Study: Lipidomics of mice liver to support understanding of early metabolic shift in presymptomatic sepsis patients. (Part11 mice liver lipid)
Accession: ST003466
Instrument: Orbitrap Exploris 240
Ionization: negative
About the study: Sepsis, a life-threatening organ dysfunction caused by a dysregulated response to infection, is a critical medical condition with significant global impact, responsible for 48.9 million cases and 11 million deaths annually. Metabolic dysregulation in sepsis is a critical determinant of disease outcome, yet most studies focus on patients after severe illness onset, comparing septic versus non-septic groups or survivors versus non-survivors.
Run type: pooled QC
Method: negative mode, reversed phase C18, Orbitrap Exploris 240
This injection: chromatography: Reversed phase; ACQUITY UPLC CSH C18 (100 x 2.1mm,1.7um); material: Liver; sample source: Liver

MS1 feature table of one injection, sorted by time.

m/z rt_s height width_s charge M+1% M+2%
232.764 31 2.9e5 5 - - -
234.761 31 2.5e5 5 - - -
230.766 31 1.7e5 5 - - -
255.770 32 2.4e5 5 - - -
207.837 33 9.7e5 2 - - -
219.845 33 9.5e5 3 - - -
205.840 33 9.4e5 2 - - -
221.842 33 6.2e5 2 - - -
201.802 33 5.7e5 3 - - -
257.819 33 4.6e5 2 - - -
255.822 33 4.4e5 2 - - -
215.868 33 3.9e5 3 - - -
209.834 33 3.5e5 2 - - -
228.846 33 3.1e5 2 - - -
217.866 33 2.2e5 4 - - -
230.843 33 2.2e5 3 - - -
549.167 33 1.8e5 3 - - -
229.921 33 1.6e5 3 - - -
244.895 33 1.5e5 2 - - -
261.892 33 1.4e5 3 - - -
242.944 35 2.8e5 7 - - -
394.891 35 2.3e5 3 - - -
326.904 35 2.1e5 4 - - -
410.865 35 1.9e5 3 - - -
248.960 35 1.7e5 3 - - -
258.916 35 1.6e5 5 - - -
310.931 35 1.5e5 6 - - -
226.966 35 1.9e5 5 1 22 -
282.989 37 3.7e5 3 1 9 -
253.051 37 1.8e5 3 - - -
328.995 38 5.3e5 3 - - -
288.936 38 3.5e5 21 1 20 16
230.957 38 1.8e5 3 - - -
329.927 39 5.2e5 3 1 20 50
339.956 39 4.1e5 3 1 19 -
228.960 39 3.5e5 4 - - -
269.046 39 2.3e5 3 - - -
299.934 39 1.2e6 3 1 13 38
309.963 39 9.2e5 3 1 16 6
282.010 39 9.2e5 3 - - -
384.000 39 6.0e5 3 - - -
375.932 39 5.9e5 3 1 20 42
283.006 39 5.9e5 3 - - -
459.998 39 4.1e5 3 1 34 -
385.961 39 3.6e5 4 1 38 17
365.904 39 2.9e5 3 - - -
291.903 39 2.2e5 3 - - -
253.015 39 2.2e5 3 - - -
224.027 39 2.2e5 3 - - -
225.025 39 2.0e5 3 - - -
325.017 39 2.0e5 3 - - -
367.901 39 1.9e5 3 - - -
535.996 39 1.8e5 3 - - -
289.906 40 3.7e5 3 - - -
329.085 40 3.4e5 3 1 23 -
330.992 40 2.2e5 4 - - -
291.070 40 8.4e5 3 1 18 -
319.080 40 4.0e5 3 - - -
533.312 41 1.9e5 5 1 38 -
490.993 42 2.5e5 7 1 30 -
297.047 42 1.3e6 5 1 20 14
300.963 42 1.1e6 3 - - -
302.961 42 8.2e5 3 - - -
323.970 42 5.0e5 4 - - -
267.002 42 2.1e5 3 - - -
325.967 43 2.5e5 5 - - -
374.244 44 2.0e5 3 - - -
529.166 44 3.5e5 3 - - -
400.972 44 2.6e5 4 - - -
420.250 44 2.4e5 3 - - -
297.107 44 2.1e5 3 - - -
210.884 44 2.0e5 6 - - -
212.882 44 1.7e5 7 - - -
338.984 45 1.5e6 3 - - -
484.915 45 1.1e6 4 1 37 49
405.011 45 1.1e6 4 1 27 14
224.028 45 1.1e6 3 1 16 -
433.964 45 9.8e5 3 1 34 20
225.025 45 9.0e5 3 - - -
381.987 45 8.5e5 4 1 24 -
399.035 45 8.1e5 4 1 21 -
203.087 45 7.4e5 4 - - -
487.913 45 7.2e5 3 1 45 25
423.936 45 5.0e5 4 1 25 37
241.056 45 4.7e5 3 - - -
240.059 45 3.8e5 3 - - -
201.071 45 3.7e5 3 - - -
315.058 45 3.0e5 3 - - -
576.045 45 2.8e5 4 - - -
452.966 45 2.8e5 3 1 44 -
339.056 45 2.7e5 2 - - -
468.942 45 2.4e5 3 - - -
378.951 45 2.3e5 3 - - -
387.959 45 2.1e5 5 - - -
369.080 45 2.1e5 4 - - -
359.022 45 2.1e5 5 - - -
476.012 45 1.9e5 4 - - -
479.881 45 1.8e5 4 - - -
502.858 45 1.8e5 10 - - -
227.004 45 1.7e5 4 - - -
427.989 45 1.7e5 6 - - -
670.251 45 1.5e5 4 - - -
579.082 45 1.4e5 5 - - -
608.036 46 1.1e6 3 1 36 29
327.034 46 9.6e5 4 1 14 69
530.042 46 8.4e5 4 1 46 -
328.955 46 7.0e5 4 - - -
371.958 46 6.8e5 5 1 23 -
396.959 46 5.9e5 5 - - -
449.951 46 5.4e5 3 - - -
423.016 46 3.9e5 5 - - -
474.886 46 3.8e5 4 1 37 97
451.969 46 3.7e5 4 - - -
203.074 46 3.6e5 5 - - -
459.980 46 3.5e5 3 - - -
226.007 46 3.3e5 3 - - -
371.040 46 3.1e5 5 - - -
398.036 46 3.0e5 5 - - -
377.947 46 2.7e5 5 - - -
477.884 46 2.4e5 4 - - -
451.949 46 2.3e5 4 - - -
330.953 46 2.2e5 5 - - -
439.922 46 1.8e5 6 - - -
265.148 46 2.4e5 3 - - -
230.766 47 5.8e5 22 - - -
367.918 47 2.6e5 5 - - -
297.153 47 2.0e5 4 - - -
234.761 48 7.9e5 23 - - -
434.870 48 1.5e5 22 - - -
232.764 48 1.0e6 22 - - -
549.090 48 5.9e5 3 1 42 -
568.014 48 3.7e5 4 1 53 56
444.988 48 2.2e5 4 - - -
565.012 48 1.8e5 5 - - -
614.020 49 1.1e6 2 - - -
419.959 49 1.1e6 3 1 24 42
429.987 49 9.1e5 3 1 30 -
409.930 49 7.5e5 3 1 21 70
616.018 49 6.7e5 2 - - -
415.086 49 6.7e5 3 1 26 -
451.016 49 5.7e5 3 1 37 -
401.993 49 3.6e5 3 - - -
236.759 49 3.0e5 21 - - -
445.041 49 2.3e5 2 - - -
285.065 49 2.3e5 3 - - -
444.040 49 2.0e5 3 - - -
469.021 49 1.8e5 3 - - -
401.898 49 1.5e5 3 - - -
371.065 50 3.5e5 5 - - -
391.964 50 2.1e5 3 - - -
682.054 50 2.1e5 4 1 50 36
487.993 50 9.0e5 7 1 44 21
540.115 50 2.2e5 3 - - -
461.000 51 9.7e5 5 1 27 -
414.995 51 8.5e5 3 1 24 -
477.964 51 6.9e5 7 1 32 49
535.019 51 5.1e5 3 - - -
336.025 51 3.1e5 3 - - -
346.054 51 2.5e5 3 - - -
299.026 52 9.3e5 4 1 23 11
311.169 52 4.7e5 5 - - -
203.074 52 4.2e5 3 - - -
606.057 52 4.0e5 3 - - -
388.874 52 1.7e5 27 - - -
550.030 52 1.6e5 4 - - -
558.933 53 9.7e5 3 1 37 47
651.122 53 7.8e5 3 1 61 -
297.047 53 7.8e5 3 1 16 -
456.005 53 7.6e5 3 1 37 -
507.983 53 7.3e5 3 1 40 20
473.054 53 7.2e5 3 1 28 11
413.003 53 6.9e5 3 - - -
479.030 53 6.9e5 3 1 30 14
445.976 53 6.6e5 4 1 41 -
401.052 53 6.4e5 3 1 24 78
451.966 53 6.3e5 4 1 31 -
697.127 53 5.9e5 3 1 52 -
497.035 53 4.7e5 3 1 33 -
441.937 53 4.7e5 3 1 29 -
525.988 53 4.4e5 3 1 43 30
678.080 53 4.2e5 3 - - -
561.932 53 4.2e5 3 - - -
388.155 53 4.1e5 3 1 22 -
474.991 53 3.9e5 3 1 22 -
716.052 53 3.9e5 3 - - -
548.904 53 3.5e5 3 - - -
472.054 53 3.4e5 3 - - -
497.954 53 3.4e5 4 1 39 70
445.060 53 3.3e5 3 - - -
201.071 53 3.3e5 3 - - -
433.043 53 3.1e5 4 - - -
402.974 53 3.1e5 3 - - -
756.074 53 2.9e5 3 - - -
718.050 53 2.6e5 3 - - -
518.831 53 2.0e5 14 - - -
460.950 53 1.9e5 3 - - -
515.959 53 1.8e5 4 - - -
551.902 53 1.5e5 3 - - -
469.815 53 1.4e5 25 - - -
470.978 54 5.4e5 3 1 34 -
536.804 54 1.9e5 10 - - -
537.803 54 1.5e5 15 - - -
464.962 54 1.5e5 4 - - -
666.059 54 3.8e5 3 1 56 -
433.956 55 9.4e5 3 1 25 37
443.985 55 7.7e5 3 1 33 -
209.013 55 5.7e5 3 - - -
423.927 55 2.3e5 3 - - -
425.924 56 1.5e5 3 - - -
562.315 57 2.1e5 5 - - -
473.074 57 1.8e5 6 - - -
325.184 58 2.8e5 15 - - -
547.961 59 2.0e5 5 - - -
562.012 60 8.9e5 5 1 38 26
533.058 60 7.5e5 5 - - -
680.318 60 2.8e5 3 - - -
742.288 60 2.4e5 3 - - -
758.260 60 2.2e5 3 - - -
507.939 60 1.0e6 4 1 29 51
517.968 60 1.0e6 4 1 29 24
680.075 60 7.9e5 3 1 52 39
740.041 60 1.9e5 3 1 65 -
402.974 60 1.7e5 5 - - -
497.910 60 1.6e5 3 - - -
548.905 60 1.5e5 3 - - -
489.049 61 5.2e5 3 - - -
359.084 61 5.1e5 3 1 18 -
551.983 61 3.5e5 5 1 47 53
401.052 61 3.4e5 3 1 29 -
310.857 61 2.6e5 19 - - -
204.974 61 1.5e5 9 - - -
565.012 62 3.7e5 5 1 40 -
519.006 62 2.4e5 8 - - -
329.828 62 2.3e5 45 - - -
592.265 62 2.3e5 3 - - -
518.003 62 2.2e5 3 - - -
523.969 62 1.1e6 4 - - -
475.052 62 4.2e5 3 - - -
339.857 62 3.2e5 65 - - -
535.995 62 2.6e5 5 - - -
734.261 62 2.1e5 3 - - -
624.203 62 2.1e5 3 - - -
210.884 62 2.0e5 12 - - -
656.318 62 1.7e5 4 - - -
336.859 63 5.4e5 69 - - -
525.965 63 5.2e5 3 - - -
513.940 63 4.2e5 3 - - -
534.999 63 4.1e5 3 - - -
515.937 63 3.2e5 3 - - -
201.071 63 3.9e5 4 - - -
425.053 63 3.6e5 3 - - -
576.026 63 2.6e5 4 - - -
538.315 63 2.5e5 5 - - -
227.495 63 1.6e5 7 - - -
453.841 63 1.5e5 4 - - -
530.024 64 1.4e6 5 1 31 -
553.049 64 1.2e6 4 1 41 28
635.951 64 1.0e6 3 1 56 -
622.923 64 1.0e6 3 1 40 76
475.071 64 9.6e5 4 1 35 83
547.073 64 8.6e5 4 1 43 24
826.117 64 8.6e5 3 1 63 -
203.087 64 8.2e5 5 - - -
476.993 64 7.5e5 3 - - -
571.973 64 6.4e5 4 1 53 62
625.921 64 6.1e5 3 1 55 36
478.990 64 5.2e5 3 - - -
600.007 64 5.1e5 5 1 62 38
203.074 64 4.6e5 4 - - -
710.260 64 4.3e5 4 - - -
872.120 64 3.6e5 3 1 73 -
632.318 64 3.4e5 3 - - -
799.160 64 3.3e5 3 - - -
694.287 64 3.1e5 3 - - -
630.956 64 2.8e5 4 - - -
818.288 64 2.8e5 3 - - -
713.262 64 2.1e5 4 - - -
504.309 64 1.8e5 4 - - -
517.119 64 1.5e5 4 - - -
521.077 64 1.4e5 6 - - -
864.090 65 9.1e5 4 1 72 100
546.073 65 5.9e5 4 - - -
544.996 65 5.5e5 5 1 31 -
814.061 65 5.0e5 4 1 68 41
549.009 65 3.9e5 5 1 51 -
624.049 65 3.7e5 3 - - -
640.947 65 2.0e5 3 - - -
671.065 65 1.8e5 3 - - -
519.995 65 7.2e5 5 1 33 -
519.078 65 5.1e5 4 - - -
571.054 65 4.6e5 5 1 44 -
515.957 65 4.4e5 5 - - -
450.262 65 1.8e5 3 - - -
419.050 66 5.3e5 3 1 32 -
861.066 66 2.2e5 3 - - -
589.978 66 1.9e5 5 - - -
562.012 67 6.9e5 3 - - -
326.830 67 3.4e5 32 - - -
526.293 67 2.1e5 3 - - -
533.059 68 9.4e5 6 1 43 27
551.984 68 3.5e5 4 1 42 55
388.874 68 1.5e5 17 - - -
609.038 69 1.4e6 3 1 41 30
590.346 70 7.7e5 3 1 34 -
581.044 70 2.0e5 3 - - -
564.034 71 2.9e5 4 - - -
232.764 72 9.9e5 15 - - -
591.986 72 3.2e5 3 1 48 -
581.958 72 2.9e5 3 1 50 52
565.032 72 1.9e5 4 1 34 -
234.761 73 7.3e5 15 - - -
297.047 73 4.0e5 4 - - -
607.077 73 4.3e5 4 1 50 37
636.031 73 3.0e5 4 1 58 33
626.002 74 1.5e5 4 1 56 74
489.051 75 1.1e6 3 1 32 21
507.975 75 3.6e5 4 1 35 48
518.004 75 3.1e5 3 1 36 -
473.283 77 1.7e5 3 - - -
236.759 77 2.6e5 15 - - -
573.390 79 2.0e5 3 - - -
579.064 80 1.5e6 3 1 39 28
210.950 80 1.3e6 18 - - -
256.955 80 1.2e6 18 - - -
221.025 80 1.0e6 18 - - -
564.009 80 5.1e5 3 - - -
463.095 80 4.3e5 3 1 30 -
597.989 80 3.7e5 3 1 54 54
551.069 80 3.0e5 3 1 46 -
338.859 80 3.0e5 39 - - -
587.960 80 2.5e5 3 1 52 71
770.213 80 2.3e5 4 - - -
523.126 80 2.2e5 5 1 24 -
249.978 80 1.9e5 34 - - -
252.997 80 1.6e5 16 - - -
551.983 81 1.3e6 3 1 43 55
493.242 81 5.7e5 18 1 28 -
417.135 81 4.9e5 3 1 31 -
608.317 81 4.3e5 4 1 33 -
480.309 81 4.2e5 4 1 20 -
670.288 81 4.1e5 4 1 23 -
299.002 81 3.8e5 18 - - -
640.255 81 3.2e5 4 1 25 -
686.260 81 2.9e5 4 1 34 60
632.952 81 2.6e5 4 - - -
563.068 81 2.5e5 3 1 58 -
582.001 81 2.3e5 3 1 35 41
499.071 81 2.2e5 8 1 43 -
905.112 81 2.1e5 3 - - -
904.111 81 2.0e5 3 - - -
708.242 81 1.8e5 5 - - -
608.017 81 1.7e5 3 - - -
519.996 81 1.7e5 5 - - -
689.260 81 1.5e5 3 1 43 -
593.024 81 1.4e5 5 1 52 -
341.049 81 4.1e5 18 - - -
307.856 81 1.8e5 18 - - -
228.960 81 1.8e5 16 - - -
530.024 81 1.7e5 4 - - -
475.071 81 1.6e5 3 1 39 72
592.293 81 1.4e5 3 - - -
511.962 82 3.9e5 4 1 34 81
204.974 82 2.2e5 16 - - -
571.928 83 4.2e5 2 - - -
573.926 83 2.9e5 2 - - -
692.918 83 2.8e5 3 - - -
297.047 84 1.4e6 7 1 27 23
225.008 84 1.4e6 4 - - -
645.072 84 6.5e5 6 1 45 30
623.028 84 3.8e5 6 - - -
201.071 84 3.5e5 5 - - -
620.093 84 3.5e5 6 - - -
674.026 84 3.0e5 6 - - -
590.977 84 2.5e5 6 - - -
276.896 84 1.6e5 53 - - -
627.067 85 1.3e6 5 1 61 38
551.086 85 1.3e6 5 1 51 22
573.390 85 1.1e6 4 1 28 -
699.941 85 1.1e6 4 1 39 30
621.092 85 9.0e5 6 1 55 -
656.020 85 9.0e5 5 - - -
203.087 85 8.4e5 5 - - -
549.090 85 8.2e5 6 1 54 -
974.155 85 7.1e5 4 1 84 -
594.014 85 6.0e5 6 1 48 -
338.984 85 5.9e5 3 - - -
593.097 85 5.0e5 5 1 47 -
704.975 85 5.0e5 4 - - -
647.990 85 4.7e5 6 1 44 -
203.074 85 3.6e5 5 - - -
552.203 85 3.5e5 3 - - -
714.965 85 3.3e5 3 - - -
607.008 85 3.3e5 4 - - -
328.956 85 3.2e5 4 - - -
646.992 85 3.0e5 5 - - -
658.019 85 3.0e5 6 - - -
675.023 85 2.8e5 5 - - -
966.208 85 2.8e5 3 1 79 -
1020.157 85 2.7e5 3 1 76 96
620.017 85 2.6e5 6 - - -
